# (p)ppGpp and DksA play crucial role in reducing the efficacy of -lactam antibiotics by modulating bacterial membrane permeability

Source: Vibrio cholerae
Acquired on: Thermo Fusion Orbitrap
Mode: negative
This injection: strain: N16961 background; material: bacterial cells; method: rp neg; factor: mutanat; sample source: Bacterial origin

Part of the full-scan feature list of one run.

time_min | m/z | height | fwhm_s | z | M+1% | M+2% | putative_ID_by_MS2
9.62 | 502.9950 | 4.5e4 | 41 | - | - | - |
9.62 | 464.9979 | 4.1e4 | 50 | - | - | - |
9.62 | 549.0166 | 4.0e4 | 46 | - | - | - |
9.62 | 583.0020 | 3.8e4 | 37 | - | - | - |
9.62 | 508.9857 | 3.8e4 | 46 | - | - | - |
9.62 | 356.9793 | 3.8e4 | 43 | - | - | - |
9.62 | 470.9886 | 3.5e4 | 48 | - | - | - |
9.65 | 285.1263 | 2.5e5 | 5 | - | - | - |
9.65 | 517.0105 | 4.2e4 | 46 | - | - | - |
9.68 | 572.9980 | 5.7e4 | 37 | - | - | - |
9.68 | 599.0137 | 4.7e4 | 34 | - | - | - |
9.68 | 437.0029 | 4.4e4 | 29 | - | - | - |
9.68 | 535.0012 | 4.0e4 | 46 | - | - | - |
9.71 | 194.0822 | 1.1e6 | 5 | - | - | - | C10H12NO3-
9.71 | 619.0198 | 6.9e4 | 36 | - | - | - |
9.71 | 637.0105 | 6.7e4 | 36 | - | - | - |
9.71 | 601.0293 | 5.8e4 | 43 | - | - | - |
9.71 | 540.9918 | 4.7e4 | 45 | - | - | - |
9.71 | 633.0356 | 4.4e4 | 34 | - | - | - |
9.71 | 547.0015 | 3.8e4 | 36 | - | - | - |
9.71 | 665.0418 | 3.6e4 | 29 | - | - | - |
9.74 | 291.1604 | 1.8e5 | 7 | - | - | - | C17H23O4-
9.74 | 605.0044 | 6.0e4 | 34 | - | - | - |
9.74 | 651.0263 | 5.6e4 | 30 | - | - | - |
9.74 | 669.0169 | 4.8e4 | 34 | - | - | - |
9.74 | 655.0012 | 4.6e4 | 32 | - | - | - |
9.74 | 567.0073 | 4.4e4 | 41 | - | - | - |
9.74 | 683.0325 | 3.8e4 | 32 | - | - | - |
9.77 | 390.9811 | 4.6e4 | 21 | - | - | - |
9.77 | 454.9938 | 4.0e4 | 32 | - | - | - |
9.77 | 747.5159 | 3.4e4 | 7 | - | - | - |
9.80 | 756.4800 | 2.0e5 | 37 | 1 | 41 | 10 |
9.80 | 824.4678 | 5.9e4 | 39 | - | - | - |
9.80 | 584.9980 | 4.2e4 | 36 | - | - | - |
9.80 | 617.0042 | 4.2e4 | 37 | - | - | - |
9.83 | 622.9949 | 4.3e4 | 34 | - | - | - |
9.86 | 688.4926 | 2.2e6 | 39 | 1 | 40 | 9 |
9.86 | 701.0232 | 3.6e4 | 36 | - | - | - |
9.86 | 631.0201 | 3.6e4 | 34 | - | - | - |
9.86 | 596.9981 | 3.5e4 | 36 | - | - | - |
9.92 | 266.1036 | 2.2e5 | 5 | - | - | - |
9.98 | 215.1653 | 2.3e5 | 5 | - | - | - | C12H23O3-
10.01 | 269.1314 | 7.6e4 | 7 | - | - | - |
10.04 | 233.1548 | 4.4e5 | 7 | - | - | - |
10.07 | 295.1375 | 7.2e4 | 16 | 1 | 20 | - |
10.13 | 283.1375 | 1.4e5 | 11 | 1 | 16 | - | C15H23O3S-
10.13 | 313.2386 | 1.1e5 | 7 | - | - | - |
10.16 | 850.4832 | 7.1e4 | 23 | 1 | 42 | - |
10.16 | 293.1796 | 7.1e4 | 11 | - | - | - |
10.16 | 813.4902 | 3.7e4 | 34 | 1 | 47 | - |
10.19 | 787.4747 | 1.1e5 | 37 | 1 | 44 | - |
10.19 | 686.4769 | 1.1e5 | 28 | 1 | 46 | - |
10.19 | 632.4300 | 6.6e4 | 14 | 1 | 36 | - | PE 28:1, C33H64NO8P [M-H]-
10.19 | 772.4674 | 3.5e4 | 20 | - | - | - |
10.22 | 714.5084 | 3.8e6 | 41 | 1 | 45 | 11 |
10.22 | 745.5026 | 8.7e5 | 55 | 1 | 44 | 10 | PG 34:2, C40H75O10P [M-H]-
10.22 | 782.4957 | 2.8e5 | 43 | 1 | 46 | 11 | C40H74NNaO10P-
10.22 | 721.4925 | 2.5e5 | 75 | - | - | - |
10.22 | 241.1810 | 2.1e5 | 7 | - | - | - | C14H25O3-
10.30 | 265.1481 | 2.7e7 | 9 | 1 | 13 | 4 |
10.30 | 333.1354 | 3.9e5 | 9 | 1 | 13 | - |
10.30 | 270.2073 | 3.0e5 | 5 | - | - | - |
10.30 | 350.1256 | 8.3e4 | 9 | - | - | - |
10.30 | 401.1228 | 4.2e4 | 9 | - | - | - |
10.30 | 980.6644 | 3.6e4 | 9 | 1 | 56 | - |
10.39 | 250.1450 | 1.8e5 | 5 | - | - | - |
10.39 | 309.1531 | 1.5e5 | 20 | 1 | 18 | - |
10.39 | 424.2471 | 1.4e5 | 5 | 1 | 18 | - |
10.42 | 297.1532 | 1.3e7 | 11 | 1 | 17 | 4 | C16H25O3S-
10.42 | 365.1405 | 2.3e5 | 12 | 1 | 18 | 4 | C17H26NaO5S-
10.45 | 276.1607 | 3.5e5 | 5 | - | - | - |
10.45 | 704.4879 | 5.8e4 | 18 | 1 | 44 | 8 |
10.48 | 243.1967 | 6.9e4 | 5 | - | - | - |
10.51 | 481.2573 | 1.5e5 | 27 | 1 | 23 | - | LPG 16:1, C22H43O9P [M-H]-
10.54 | 450.2628 | 1.3e6 | 7 | 1 | 22 | - |
10.54 | 297.2436 | 7.9e4 | 7 | - | - | - |
10.54 | 455.2417 | 4.6e4 | 7 | - | - | - |
10.54 | 722.4943 | 4.1e4 | 50 | 1 | 19 | - |
10.57 | 473.2827 | 5.9e4 | 14 | 1 | 34 | - |
10.60 | 309.1745 | 2.9e6 | 9 | 1 | 15 | - |
10.60 | 719.4870 | 2.7e6 | 78 | 1 | 42 | - | PG 32:1, C38H73O10P [M-H]-
10.60 | 702.4721 | 5.3e4 | 11 | 1 | 44 | - |
10.60 | 377.1617 | 4.6e4 | 7 | - | - | - |
10.63 | 747.5171 | 1.0e5 | 73 | 1 | 46 | - | PG 34:1, C40H77O10P [M-H]-
10.66 | 269.2125 | 9.1e5 | 5 | 1 | 17 | - |
10.66 | 321.1741 | 6.8e4 | 9 | - | - | - | C15H29O5S-
10.66 | 279.1637 | 6.1e4 | 9 | - | - | - |
10.69 | 323.1686 | 1.5e5 | 21 | 1 | 19 | - | C18H27O3S-
10.72 | 481.2572 | 3.2e5 | 9 | 1 | 23 | - | LPG 16:1, C22H43O9P [M-H]-
10.75 | 311.1688 | 2.5e7 | 12 | 1 | 19 | 5 | C17H27O3S-
10.75 | 275.1689 | 6.2e5 | 11 | 1 | 14 | 5 | C14H27O3S-
10.75 | 379.1561 | 3.4e5 | 14 | 1 | 18 | 4 | C18H28NaO5S-
10.78 | 353.2004 | 1.2e6 | 7 | 1 | 17 | 4 |
10.78 | 362.2467 | 1.0e5 | 5 | - | - | - |
10.90 | 688.4925 | 2.7e6 | 18 | 1 | 41 | 9 |
10.90 | 397.2266 | 5.9e5 | 9 | 1 | 18 | 5 |
10.90 | 756.4800 | 1.6e5 | 16 | 1 | 41 | 9 |
10.90 | 421.2267 | 1.5e5 | 9 | 1 | 21 | - |
10.90 | 452.2784 | 7.1e4 | 7 | - | - | - |
10.92 | 716.5244 | 2.7e5 | 32 | 1 | 42 | 10 | PE 34:1, C39H76NO8P [M-H]-
10.92 | 132.9233 | 6.0e4 | 46 | - | - | - |
10.95 | 717.4715 | 2.8e5 | 59 | 1 | 41 | - | PG 32:2, C38H71O10P [M-H]-
10.95 | 441.2529 | 2.4e5 | 7 | 1 | 19 | - |
10.95 | 730.4644 | 1.1e5 | 21 | 1 | 37 | 10 | C36H70NNaO10P-
10.98 | 662.4769 | 2.3e6 | 19 | 1 | 39 | 8 | PE 30:0, C35H70NO8P [M-H]-
11.01 | 485.2791 | 9.2e4 | 7 | 1 | 22 | - | C22H45O9S-
11.04 | 293.1794 | 5.7e6 | 7 | 1 | 14 | 5 | C14H29O4S-
11.04 | 660.4612 | 4.5e5 | 18 | 1 | 35 | - |
11.04 | 337.1843 | 6.1e4 | 28 | - | - | - |
11.04 | 478.2939 | 5.1e4 | 12 | - | - | - | LPE 18:1, C23H46NO7P [M-H]-
11.07 | 452.2783 | 9.5e5 | 7 | 1 | 22 | - | LPE 16:0, C21H44NO7P [M-H]-
11.07 | 271.2281 | 9.3e4 | 7 | - | - | - |
11.13 | 325.1845 | 2.1e7 | 16 | 1 | 20 | 4 | C18H29O3S-
11.19 | 393.1718 | 2.4e5 | 18 | 1 | 21 | 5 | C19H30NaO5S-
11.22 | 478.2940 | 5.6e5 | 7 | 1 | 24 | - | LPE 18:1, C23H46NO7P [M-H]-
11.25 | 297.2437 | 1.0e5 | 7 | - | - | - |
11.25 | 742.5397 | 9.2e4 | 35 | 1 | 50 | - |
11.25 | 690.5083 | 8.5e4 | 9 | 1 | 56 | 14 | PE 32:0, C37H74NO8P [M-H]-
11.28 | 671.4660 | 4.9e4 | 60 | 1 | 35 | - |
11.28 | 643.4347 | 4.0e4 | 37 | 1 | 38 | - |
11.31 | 693.4713 | 3.2e5 | 27 | 1 | 38 | 8 |
11.31 | 271.2281 | 7.4e4 | 7 | - | - | - |
11.31 | 728.5239 | 5.2e4 | 18 | 1 | 43 | - |
11.31 | 773.5342 | 3.8e4 | 25 | - | - | - |
11.34 | 714.5082 | 1.3e6 | 19 | 1 | 43 | - | PE 34:2, C39H74NO8P [M-H]-
11.34 | 658.4457 | 2.4e5 | 11 | 1 | 37 | - | PE 30:2, C35H66NO8P [M-H]-
11.34 | 782.4958 | 8.7e4 | 18 | 1 | 46 | - | C40H74NNaO10P-
11.37 | 645.4506 | 1.2e5 | 44 | 1 | 42 | 9 | PA 32:1, C35H67O8P [M-H]-
11.40 | 409.2363 | 4.2e4 | 9 | - | - | - |
11.40 | 702.5085 | 3.5e4 | 43 | 1 | 45 | - |
11.43 | 337.2058 | 5.2e5 | 9 | 1 | 15 | - |
11.49 | 509.2886 | 5.2e4 | 23 | - | - | - |
11.52 | 339.2001 | 9.5e6 | 18 | 1 | 21 | 4 |
11.52 | 690.4987 | 4.4e5 | 30 | - | - | - |
11.52 | 483.2729 | 4.1e5 | 9 | 1 | 26 | 4 | LPG 16:0, C22H45O9P [M-H]-
11.63 | 688.4927 | 5.0e6 | 32 | 1 | 41 | - |
11.63 | 303.2001 | 4.5e4 | 14 | 1 | 16 | - |
11.66 | 660.4614 | 3.6e5 | 21 | 1 | 39 | 7 |
11.66 | 381.2318 | 2.2e5 | 9 | 1 | 18 | 5 |
11.66 | 407.1875 | 9.6e4 | 21 | 1 | 22 | - |
11.66 | 691.5010 | 7.5e4 | 30 | - | - | - |
11.66 | 68.9955 | 4.7e4 | 107 | - | - | - |
11.69 | 756.4800 | 2.5e5 | 34 | 1 | 42 | 10 |
11.72 | 824.4678 | 4.7e4 | 23 | - | - | - |
11.72 | 751.4883 | 4.1e4 | 34 | 1 | 42 | - |
11.75 | 100.9334 | 4.0e5 | 64 | - | - | - |
11.75 | 158.9784 | 1.8e5 | 62 | 1 | 13 | - |
11.75 | 509.2887 | 1.5e5 | 11 | 1 | 25 | - |
11.75 | 110.9756 | 7.5e4 | 53 | - | - | - |
11.75 | 226.9949 | 5.5e4 | 96 | - | - | - | C5H2F7O2-
11.75 | 176.9980 | 4.9e4 | 105 | - | - | - |
11.75 | 117.9285 | 4.5e4 | 80 | - | - | - |
11.75 | 130.9835 | 3.4e4 | 59 | - | - | - |
11.78 | 818.4507 | 7.3e4 | 16 | 1 | 40 | 13 |
11.78 | 194.9886 | 4.7e4 | 78 | - | - | - |
11.78 | 99.9256 | 4.5e4 | 61 | - | - | - |
11.78 | 144.9917 | 4.0e4 | 103 | - | - | - |
11.81 | 113.9261 | 3.5e4 | 61 | - | - | - |
11.84 | 116.9207 | 7.7e4 | 61 | 1 | 11 | - |
11.84 | 425.2581 | 7.3e4 | 11 | 1 | 18 | - |
11.84 | 632.4302 | 3.7e4 | 14 | 1 | 36 | - |
11.87 | 174.9560 | 1.8e6 | 29 | 1 | 3 | 1 |
11.87 | 115.9205 | 7.1e5 | 62 | - | - | - |
11.87 | 130.9440 | 4.3e5 | 64 | - | - | - |
11.87 | 132.9233 | 1.2e5 | 61 | - | - | - |
11.87 | 144.9233 | 6.9e4 | 62 | - | - | - |
11.87 | 131.9442 | 5.2e4 | 64 | - | - | - |
11.87 | 101.9336 | 4.7e4 | 59 | - | - | - |
11.90 | 304.9142 | 2.4e5 | 18 | 1 | 5 | - |
11.90 | 164.9272 | 1.6e5 | 25 | - | - | - |
11.90 | 146.9612 | 1.1e5 | 30 | - | - | - |
11.90 | 372.9016 | 1.1e5 | 22 | 1 | 9 | - |
11.90 | 288.9367 | 6.1e4 | 25 | 1 | 14 | 14 |
11.90 | 160.8419 | 5.6e4 | 18 | - | - | - |
11.90 | 162.8390 | 5.3e4 | 16 | - | - | - |
11.90 | 166.9243 | 5.2e4 | 29 | - | - | - |
11.90 | 130.9924 | 4.9e4 | 57 | - | - | - |
11.90 | 662.4780 | 4.1e4 | 14 | - | - | - |
11.93 | 242.9437 | 3.6e5 | 36 | 1 | 5 | 2 |
11.93 | 440.8891 | 8.3e4 | 23 | - | - | - |
11.93 | 180.8620 | 7.5e4 | 18 | - | - | - |
11.93 | 321.9044 | 5.8e4 | 18 | - | - | - |
11.93 | 178.9489 | 4.0e4 | 25 | - | - | - |
11.96 | 170.8332 | 5.6e5 | 16 | 1 | 5 | 54 |
11.96 | 168.8362 | 3.6e5 | 14 | - | - | - |
11.96 | 191.9462 | 2.0e5 | 36 | - | - | - |
11.96 | 174.8290 | 1.2e5 | 16 | - | - | - |
11.96 | 136.8721 | 7.6e4 | 16 | - | - | - |
11.96 | 134.8751 | 6.7e4 | 18 | - | - | - |
11.96 | 195.8552 | 6.4e4 | 14 | - | - | - |
11.96 | 178.8650 | 5.9e4 | 18 | - | - | - |
11.96 | 174.8272 | 5.6e4 | 16 | 1 | 17 | 56 |
11.96 | 232.9148 | 5.3e4 | 30 | - | - | - |
11.96 | 208.9365 | 3.5e4 | 34 | - | - | - |
11.99 | 310.9312 | 1.5e5 | 38 | 1 | 6 | - |
11.99 | 197.8522 | 6.7e4 | 14 | - | - | - |
11.99 | 508.8766 | 5.1e4 | 25 | - | - | - |
11.99 | 300.9024 | 4.0e4 | 32 | - | - | - |
12.02 | 395.9089 | 4.5e4 | 36 | - | - | - |
12.05 | 327.9213 | 5.0e4 | 34 | - | - | - |
12.05 | 154.9327 | 4.4e4 | 34 | - | - | - |
12.08 | 378.9187 | 1.2e5 | 39 | 1 | 7 | - |
12.08 | 259.9338 | 9.4e4 | 36 | - | - | - |
12.08 | 226.9661 | 6.3e4 | 53 | - | - | - |
12.08 | 215.9218 | 5.2e4 | 30 | - | - | - |
12.08 | 543.2133 | 4.8e4 | 27 | 1 | 26 | - |
12.08 | 368.8899 | 4.0e4 | 32 | - | - | - |
12.08 | 576.8640 | 3.9e4 | 27 | - | - | - |
12.11 | 119.9468 | 1.0e5 | 85 | - | - | - |
12.11 | 446.9061 | 5.2e4 | 43 | - | - | - |
12.11 | 198.9227 | 4.2e4 | 34 | - | - | - |
12.14 | 102.9566 | 9.3e4 | 87 | - | - | - |
12.20 | 294.9536 | 3.4e4 | 48 | - | - | - |
12.23 | 238.9318 | 4.1e4 | 50 | - | - | - |
12.23 | 514.8935 | 3.7e4 | 37 | - | - | - |
12.26 | 128.9594 | 4.9e4 | 53 | - | - | - |
12.26 | 333.9383 | 4.5e4 | 59 | - | - | - |
12.32 | 316.9481 | 9.0e4 | 59 | - | - | - |
12.38 | 384.9356 | 4.0e4 | 60 | - | - | - |
12.38 | 122.0246 | 3.8e4 | 20 | - | - | - |
12.50 | 132.8677 | 3.7e4 | 11 | - | - | - |
12.61 | 152.9784 | 4.0e4 | 62 | - | - | - |
12.64 | 230.9559 | 4.4e4 | 62 | - | - | - |
12.70 | 111.0198 | 3.9e4 | 108 | - | - | - |
12.73 | 122.0246 | 4.3e4 | 14 | - | - | - |
12.73 | 96.9694 | 3.5e4 | 50 | - | - | - |
12.79 | 190.9284 | 5.4e4 | 76 | - | - | - |
12.91 | 122.0246 | 4.8e4 | 9 | - | - | - |
12.91 | 93.0077 | 4.7e4 | 16 | - | - | - |
12.94 | 96.9599 | 4.5e4 | 25 | - | - | - |
12.97 | 146.9385 | 3.7e4 | 16 | - | - | - |
13.06 | 87.0086 | 5.3e4 | 60 | - | - | - |
13.06 | 115.9205 | 4.5e4 | 11 | - | - | - |
13.12 | 122.0246 | 4.8e4 | 32 | - | - | - |
13.20 | 96.9599 | 5.3e4 | 16 | - | - | - |
13.30 | 190.9284 | 3.0e5 | 6 | - | - | - |
13.30 | 146.9385 | 1.9e5 | 7 | - | - | - |
13.30 | 189.8580 | 1.4e5 | 7 | - | - | - |
13.30 | 162.8390 | 1.2e5 | 11 | - | - | - |
13.30 | 214.8800 | 8.6e4 | 7 | - | - | - |
13.30 | 132.8677 | 7.5e4 | 64 | - | - | - |
13.30 | 258.9160 | 5.4e4 | 7 | - | - | - |
13.30 | 207.9186 | 5.3e4 | 7 | - | - | - |
13.30 | 180.8996 | 4.5e4 | 7 | - | - | - |
13.30 | 197.8898 | 3.6e4 | 7 | - | - | - |
13.36 | 96.9599 | 6.0e4 | 9 | - | - | - |
13.36 | 93.0077 | 4.6e4 | 18 | - | - | - |
13.45 | 101.0242 | 3.6e4 | 9 | - | - | - |
13.56 | 111.0198 | 3.8e4 | 12 | - | - | - |
13.56 | 101.0242 | 3.7e4 | 12 | - | - | - |
13.59 | 93.0077 | 4.6e4 | 18 | - | - | - |
13.68 | 122.0246 | 5.1e4 | 16 | - | - | - |
13.77 | 205.8397 | 4.2e4 | 52 | - | - | - |
